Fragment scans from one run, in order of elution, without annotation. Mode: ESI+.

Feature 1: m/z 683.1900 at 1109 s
dominant [above 60% of base peak]: 237.080. major [25-60%]: 163.061, 238.080, 239.076. minor [5-25%]: 149.045, 181.071, 221.085, 225.043, 281.052, 299.062, 357.068. trace [below 5%]: 165.058, 282.051, 283.048, 301.060, 311.098, 313.094, 355.070.

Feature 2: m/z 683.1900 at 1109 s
dominant [above 60% of base peak]: 237.026. major [25-60%]: 237.982, 239.000. minor [5-25%]: 162.960, 164.887, 207.045, 222.969, 312.060, 313.090, 385.155, 459.284, 461.086. trace [below 5%]: 164.047, 208.979, 311.104, 386.057, 387.113, 542.417.

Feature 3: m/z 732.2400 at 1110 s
dominant [above 60% of base peak]: 184.074, 237.080. minor [5-25%]: 238.080, 239.076. trace [below 5%]: 163.061, 311.098.

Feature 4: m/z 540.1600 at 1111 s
dominant [above 60% of base peak]: 523.049. major [25-60%]: 507.079. minor [5-25%]: 283.185, 285.087. trace [below 5%]: 281.050, 282.123, 284.123, 301.109, 506.138.

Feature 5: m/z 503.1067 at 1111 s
dominant [above 60% of base peak]: 149.045, 281.052, 299.062. major [25-60%]: 147.066, 221.085, 326.966, 344.977, 415.038. minor [5-25%]: 167.056, 239.096, 341.018, 359.029. trace [below 5%]: 399.006.

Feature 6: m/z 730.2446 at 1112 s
dominant [above 60% of base peak]: 681.075. minor [5-25%]: 184.043, 237.066. trace [below 5%]: 311.157.

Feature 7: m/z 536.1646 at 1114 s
dominant [above 60% of base peak]: 281.051, 299.062. major [25-60%]: 149.045, 415.037. minor [5-25%]: 147.066, 167.056, 221.085, 223.064, 326.966, 341.018, 344.977, 359.029. trace [below 5%]: 225.043, 239.095, 355.070, 503.108.

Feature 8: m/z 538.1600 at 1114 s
dominant [above 60% of base peak]: 521.015. major [25-60%]: 505.040. minor [5-25%]: 280.999, 282.996. trace [below 5%]: 282.034, 299.016, 301.088, 504.251, 519.519.

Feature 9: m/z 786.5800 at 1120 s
dominant [above 60% of base peak]: 184.073. major [25-60%]: 185.077, 186.078. minor [5-25%]: 187.081. trace [below 5%]: 125.000, 645.487.

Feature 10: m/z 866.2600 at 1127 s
dominant [above 60% of base peak]: 355.037, 817.070. major [25-60%]: 356.036, 356.987, 505.119, 808.519, 831.210. minor [5-25%]: 281.052, 371.143, 429.052, 431.112, 445.076, 447.110, 503.057, 504.073, 521.070, 579.171, 815.983.

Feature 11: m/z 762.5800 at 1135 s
dominant [above 60% of base peak]: 184.073. major [25-60%]: 185.077, 186.078. minor [5-25%]: 187.081. trace [below 5%]: 125.000.

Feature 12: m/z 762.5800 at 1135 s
dominant [above 60% of base peak]: 184.005, 185.000, 185.994. minor [5-25%]: 186.979. trace [below 5%]: 188.055.

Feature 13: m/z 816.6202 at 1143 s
dominant [above 60% of base peak]: 758.437. minor [5-25%]: 502.322, 631.495, 675.519. trace [below 5%]: 339.208, 478.303, 504.272, 674.883, 781.561, 799.615.

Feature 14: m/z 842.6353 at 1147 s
dominant [above 60% of base peak]: 783.444, 784.489. minor [5-25%]: 183.956, 659.378, 782.777. trace [below 5%]: 656.928, 657.533, 785.093, 806.538, 824.609.

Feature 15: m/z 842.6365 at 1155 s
dominant [above 60% of base peak]: 659.500. major [25-60%]: 146.982, 184.073. minor [5-25%]: 637.520, 783.494. trace [below 5%]: 98.123, 110.070, 112.153, 183.133, 275.732, 350.836, 465.654, 641.856, 763.663.

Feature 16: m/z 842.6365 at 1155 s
dominant [above 60% of base peak]: 783.383. major [25-60%]: 784.474. minor [5-25%]: 657.506, 659.500, 782.490. trace [below 5%]: 183.963, 656.551.

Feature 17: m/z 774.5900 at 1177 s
dominant [above 60% of base peak]: 184.019. major [25-60%]: 185.047. minor [5-25%]: 186.009, 390.250, 650.550. trace [below 5%]: 385.217, 649.490, 715.460.

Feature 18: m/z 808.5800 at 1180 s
dominant [above 60% of base peak]: 748.494. major [25-60%]: 184.002, 749.470. minor [5-25%]: 624.467, 625.459, 747.777. trace [below 5%]: 623.450.

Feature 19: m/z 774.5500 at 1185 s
dominant [above 60% of base peak]: 184.073. major [25-60%]: 385.274. minor [5-25%]: 185.077, 186.078, 292.300, 390.277. trace [below 5%]: 91.054, 93.070, 95.085, 105.070, 107.085, 119.086, 121.101, 125.000, 131.086, 133.101, 145.101, 146.982.

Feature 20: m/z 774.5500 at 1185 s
dominant [above 60% of base peak]: 390.205. major [25-60%]: 385.201. minor [5-25%]: 183.982, 756.445. trace [below 5%]: 292.324, 633.453, 650.461.

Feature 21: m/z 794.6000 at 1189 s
dominant [above 60% of base peak]: 183.972, 735.423. minor [5-25%]: 184.957, 527.257, 611.451, 734.584. trace [below 5%]: 185.966, 507.307, 526.228, 528.284.

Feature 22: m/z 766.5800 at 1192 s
dominant [above 60% of base peak]: 625.445, 706.437. major [25-60%]: 183.990, 707.416. minor [5-25%]: 705.432. trace [below 5%]: 526.247, 586.499.

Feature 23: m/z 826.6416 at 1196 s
dominant [above 60% of base peak]: 767.518. major [25-60%]: 184.156, 464.190, 768.568, 808.613. minor [5-25%]: 260.256, 343.198, 457.189, 462.325, 520.359, 576.390, 641.744, 764.461, 790.941, 791.605, 794.746, 807.383, 809.798.

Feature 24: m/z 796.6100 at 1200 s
dominant [above 60% of base peak]: 183.997. minor [5-25%]: 184.995, 736.403. trace [below 5%]: 185.983, 612.422, 737.479.

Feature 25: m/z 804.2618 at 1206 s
dominant [above 60% of base peak]: 755.086. major [25-60%]: 237.032. minor [5-25%]: 754.183. trace [below 5%]: 311.031, 533.054.

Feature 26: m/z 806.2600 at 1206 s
dominant [above 60% of base peak]: 237.079. major [25-60%]: 238.080, 239.076. minor [5-25%]: 311.098. trace [below 5%]: 163.060, 184.073, 223.064, 312.099, 313.096.

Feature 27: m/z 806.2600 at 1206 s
dominant [above 60% of base peak]: 757.190. minor [5-25%]: 237.086, 238.111, 239.101, 756.443. trace [below 5%]: 311.134, 535.195, 747.494, 755.437.

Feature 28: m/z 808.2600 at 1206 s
dominant [above 60% of base peak]: 237.079, 239.076. major [25-60%]: 184.073, 238.080. minor [5-25%]: 240.077, 313.095. trace [below 5%]: 146.982, 163.061, 223.064, 225.060, 241.072, 311.098, 312.099, 624.507.

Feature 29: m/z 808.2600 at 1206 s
dominant [above 60% of base peak]: 759.153. minor [5-25%]: 237.035, 238.039, 239.032, 748.426, 758.349. trace [below 5%]: 757.234.

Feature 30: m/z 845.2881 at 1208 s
dominant [above 60% of base peak]: 785.466. major [25-60%]: 786.547. minor [5-25%]: 184.069, 661.376, 784.462. trace [below 5%]: 533.244, 551.452, 556.367, 563.382, 662.432, 756.538.

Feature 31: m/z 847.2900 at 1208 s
dominant [above 60% of base peak]: 787.519, 788.601. major [25-60%]: 552.393, 663.489. minor [5-25%]: 195.957, 388.335, 464.380, 465.424, 506.306, 507.498, 553.599, 554.337, 561.513, 591.858, 623.638, 764.320, 817.459, 836.325.

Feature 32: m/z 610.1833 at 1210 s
dominant [above 60% of base peak]: 355.070. major [25-60%]: 221.085, 285.010. minor [5-25%]: 149.045, 239.095, 266.999, 281.052, 299.062, 400.985, 415.037, 418.995. trace [below 5%]: 147.066, 167.056, 225.043, 326.966, 344.977, 489.056.

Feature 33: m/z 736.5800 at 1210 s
dominant [above 60% of base peak]: 184.073. minor [5-25%]: 185.077, 186.078. trace [below 5%]: 125.000.

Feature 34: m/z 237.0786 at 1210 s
dominant [above 60% of base peak]: 219.219. major [25-60%]: 104.054, 159.111, 170.856, 207.862. minor [5-25%]: 59.024, 95.097, 105.109, 113.082, 202.198, 209.154.

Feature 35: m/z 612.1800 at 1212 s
dominant [above 60% of base peak]: 355.070, 357.068. major [25-60%]: 221.084, 356.071. minor [5-25%]: 149.045, 222.085, 223.081, 239.095, 266.999, 281.051, 283.049, 285.010, 286.010, 287.007, 299.062, 301.059, 402.983, 417.036.

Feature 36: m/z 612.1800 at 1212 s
dominant [above 60% of base peak]: 355.094, 357.091. major [25-60%]: 356.099. minor [5-25%]: 373.099, 579.110. trace [below 5%]: 221.110, 223.025, 281.075, 282.102, 283.136, 371.087, 372.091, 595.137.

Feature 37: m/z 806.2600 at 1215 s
dominant [above 60% of base peak]: 237.079. major [25-60%]: 238.080, 239.076. minor [5-25%]: 311.098. trace [below 5%]: 163.061, 184.073, 223.065, 312.098, 313.095.

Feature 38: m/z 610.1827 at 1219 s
dominant [above 60% of base peak]: 355.070. major [25-60%]: 221.084. minor [5-25%]: 149.045, 239.095, 266.999, 281.051, 285.010, 299.062, 400.984, 415.037. trace [below 5%]: 147.065, 167.056, 225.043, 326.965, 344.977, 418.996, 489.055.

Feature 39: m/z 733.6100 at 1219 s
dominant [above 60% of base peak]: 184.073. minor [5-25%]: 185.077, 186.078. trace [below 5%]: 125.000.

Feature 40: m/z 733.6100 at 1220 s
dominant [above 60% of base peak]: 184.044. major [25-60%]: 185.009. minor [5-25%]: 186.125, 715.598.

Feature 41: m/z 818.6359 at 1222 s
dominant [above 60% of base peak]: 760.571. minor [5-25%]: 184.005, 759.435. trace [below 5%]: 645.778, 677.608.

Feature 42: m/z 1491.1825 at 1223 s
dominant [above 60% of base peak]: 760.448, 943.471. major [25-60%]: 731.453. minor [5-25%]: 774.539. trace [below 5%]: 713.533, 745.496, 884.484, 914.550, 1431.932.

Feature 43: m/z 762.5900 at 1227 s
dominant [above 60% of base peak]: 183.992. major [25-60%]: 184.988. minor [5-25%]: 185.987.

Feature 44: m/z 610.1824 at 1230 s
dominant [above 60% of base peak]: 355.070. major [25-60%]: 221.084. minor [5-25%]: 149.045, 239.095, 266.999, 281.051, 285.010, 299.062, 400.985, 415.037. trace [below 5%]: 147.066, 167.055, 225.043, 326.966, 344.976, 418.995, 489.056.

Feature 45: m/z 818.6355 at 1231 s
dominant [above 60% of base peak]: 760.505. major [25-60%]: 183.999, 759.478. minor [5-25%]: 478.288, 504.257, 505.310, 506.443, 526.286, 527.412, 552.286, 635.551, 676.193, 676.882, 677.513, 758.601. trace [below 5%]: 507.425, 689.589, 690.467.

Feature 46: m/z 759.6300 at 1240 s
dominant [above 60% of base peak]: 184.062. major [25-60%]: 185.037, 741.629. minor [5-25%]: 186.108. trace [below 5%]: 635.549.

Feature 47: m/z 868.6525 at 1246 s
dominant [above 60% of base peak]: 810.589. major [25-60%]: 809.513. minor [5-25%]: 464.392, 502.386, 808.594. trace [below 5%]: 503.405, 506.461, 584.367, 588.447, 783.548.

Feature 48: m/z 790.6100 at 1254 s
dominant [above 60% of base peak]: 184.074. major [25-60%]: 185.077, 186.078. minor [5-25%]: 187.082. trace [below 5%]: 125.000, 649.518.

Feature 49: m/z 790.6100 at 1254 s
dominant [above 60% of base peak]: 183.978. major [25-60%]: 184.965, 185.992. minor [5-25%]: 186.994, 649.524, 747.384.

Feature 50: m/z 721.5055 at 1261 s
dominant [above 60% of base peak]: 184.073. minor [5-25%]: 113.151, 117.066, 183.824, 185.078, 193.237, 280.301, 335.775, 440.891, 459.288, 497.053. trace [below 5%]: 112.876.

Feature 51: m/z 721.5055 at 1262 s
dominant [above 60% of base peak]: 184.083, 280.301, 597.639. major [25-60%]: 596.598, 661.429, 704.775. minor [5-25%]: 185.033, 223.191, 386.253, 475.216, 575.738, 580.606, 619.681, 626.780, 659.949, 663.504, 702.780, 703.701.

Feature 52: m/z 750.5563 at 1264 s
dominant [above 60% of base peak]: 184.073. minor [5-25%]: 146.982, 185.077, 186.078, 604.538, 626.519. trace [below 5%]: 125.000, 361.274, 387.289, 625.521.

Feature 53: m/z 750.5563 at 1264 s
dominant [above 60% of base peak]: 184.010, 625.459, 626.540. major [25-60%]: 390.281. minor [5-25%]: 185.023, 361.278, 364.175, 387.314, 392.270, 609.479, 663.306, 707.556, 732.542. trace [below 5%]: 186.051, 604.535, 652.612, 706.464.

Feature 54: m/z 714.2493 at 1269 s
dominant [above 60% of base peak]: 237.012. minor [5-25%]: 206.957, 311.010, 354.966, 370.986, 385.068, 445.003, 459.056. trace [below 5%]: 222.951, 429.049, 533.012, 607.141.

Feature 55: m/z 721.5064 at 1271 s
dominant [above 60% of base peak]: 184.073. major [25-60%]: 185.077. minor [5-25%]: 186.078. trace [below 5%]: 125.000.

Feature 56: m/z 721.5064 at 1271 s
dominant [above 60% of base peak]: 183.959. major [25-60%]: 185.043. minor [5-25%]: 186.038, 479.254, 480.382. trace [below 5%]: 481.346, 597.508.

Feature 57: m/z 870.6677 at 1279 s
dominant [above 60% of base peak]: 184.073. minor [5-25%]: 91.026, 132.962, 161.827, 168.072, 269.846, 307.167, 313.382, 318.017, 339.015, 440.694, 595.369, 680.676. trace [below 5%]: 176.134.

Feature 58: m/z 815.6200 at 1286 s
dominant [above 60% of base peak]: 184.073. major [25-60%]: 185.077. minor [5-25%]: 186.078. trace [below 5%]: 125.000, 187.081.

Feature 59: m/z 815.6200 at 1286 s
dominant [above 60% of base peak]: 184.025. major [25-60%]: 185.056, 186.045. minor [5-25%]: 772.452. trace [below 5%]: 187.002, 368.270, 395.190, 530.536, 796.639, 797.694.

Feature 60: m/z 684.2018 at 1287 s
dominant [above 60% of base peak]: 341.018, 355.071, 359.029. major [25-60%]: 149.045, 221.085, 225.043, 429.089. minor [5-25%]: 147.066, 207.033, 223.064, 239.095, 266.999, 281.052, 285.010, 299.062, 400.985, 475.004. trace [below 5%]: 418.996.

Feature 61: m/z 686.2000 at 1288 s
dominant [above 60% of base peak]: 221.085, 341.018, 343.016, 355.071, 357.068, 359.029, 361.027. major [25-60%]: 149.045, 225.043, 342.019, 356.071, 360.029, 429.089, 431.087. minor [5-25%]: 223.080, 239.095, 281.052, 285.010.

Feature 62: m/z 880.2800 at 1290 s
dominant [above 60% of base peak]: 237.080. minor [5-25%]: 238.080, 239.076, 311.098. trace [below 5%]: 163.061, 223.064, 313.096.

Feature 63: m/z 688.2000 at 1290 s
dominant [above 60% of base peak]: 431.036, 433.025. major [25-60%]: 432.053. minor [5-25%]: 342.006, 342.953, 343.951, 344.961, 355.059, 356.024, 357.031, 358.015, 359.006, 429.028, 430.054. trace [below 5%]: 223.117, 341.020, 360.952, 447.086.

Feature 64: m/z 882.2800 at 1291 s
dominant [above 60% of base peak]: 237.080. major [25-60%]: 238.080, 239.076. minor [5-25%]: 240.077, 313.095. trace [below 5%]: 163.061, 207.068, 223.063, 225.058, 241.071, 311.098, 312.099.

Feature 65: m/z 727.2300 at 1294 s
dominant [above 60% of base peak]: 364.448, 709.524. major [25-60%]: 295.207, 313.165, 363.251, 365.439, 390.391, 391.270, 393.144, 443.261, 501.265, 667.648, 668.615, 670.022, 683.284, 698.162, 708.659, 719.556.

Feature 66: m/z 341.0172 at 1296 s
dominant [above 60% of base peak]: 324.917. minor [5-25%]: 325.995.

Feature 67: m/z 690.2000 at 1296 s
dominant [above 60% of base peak]: 433.017. major [25-60%]: 431.015, 432.021, 434.011, 435.005. minor [5-25%]: 341.012, 342.982, 344.023, 344.950, 346.059, 357.073, 358.072, 359.008, 360.035, 430.085, 690.195. trace [below 5%]: 361.036, 362.958.

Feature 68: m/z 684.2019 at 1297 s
dominant [above 60% of base peak]: 341.018, 355.070, 359.029. major [25-60%]: 149.045, 221.085, 225.043, 429.089. minor [5-25%]: 147.066, 207.033, 223.064, 239.095, 266.999, 281.051, 285.010, 299.062, 400.985, 475.003. trace [below 5%]: 418.996.

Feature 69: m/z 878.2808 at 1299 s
dominant [above 60% of base peak]: 829.218. minor [5-25%]: 237.187, 607.157, 828.596. trace [below 5%]: 311.106, 533.165, 827.339.

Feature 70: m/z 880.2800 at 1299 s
dominant [above 60% of base peak]: 237.080. major [25-60%]: 238.080. minor [5-25%]: 239.076, 311.098. trace [below 5%]: 163.060, 223.064.

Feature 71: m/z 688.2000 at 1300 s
dominant [above 60% of base peak]: 431.051, 433.049. major [25-60%]: 357.171, 432.072. minor [5-25%]: 341.151, 342.084, 343.013, 344.081, 345.007, 356.078, 358.225, 359.075, 429.054, 430.089. trace [below 5%]: 283.108, 355.174, 447.126, 671.241.

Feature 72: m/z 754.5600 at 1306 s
dominant [above 60% of base peak]: 392.225, 393.242. major [25-60%]: 362.240, 394.233, 736.488. minor [5-25%]: 361.221, 363.237, 735.521. trace [below 5%]: 294.305, 295.265, 613.524.

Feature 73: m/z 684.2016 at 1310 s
dominant [above 60% of base peak]: 341.018, 355.070, 359.029. major [25-60%]: 149.045, 221.085, 225.043, 429.089. minor [5-25%]: 147.066, 207.033, 223.064, 239.095, 266.999, 281.052, 285.010, 299.062, 400.985, 418.995, 475.004.

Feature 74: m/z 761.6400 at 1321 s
dominant [above 60% of base peak]: 183.997. major [25-60%]: 184.985. minor [5-25%]: 186.006, 743.552. trace [below 5%]: 742.653.

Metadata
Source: Homo sapiens
Mass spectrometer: LTQ Velos ETD
Study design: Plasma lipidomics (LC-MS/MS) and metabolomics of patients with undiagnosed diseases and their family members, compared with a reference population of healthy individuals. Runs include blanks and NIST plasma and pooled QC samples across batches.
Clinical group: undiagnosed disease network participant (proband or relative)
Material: blood plasma
Method: LC-MS/MS lipidomics, positive mode
Project: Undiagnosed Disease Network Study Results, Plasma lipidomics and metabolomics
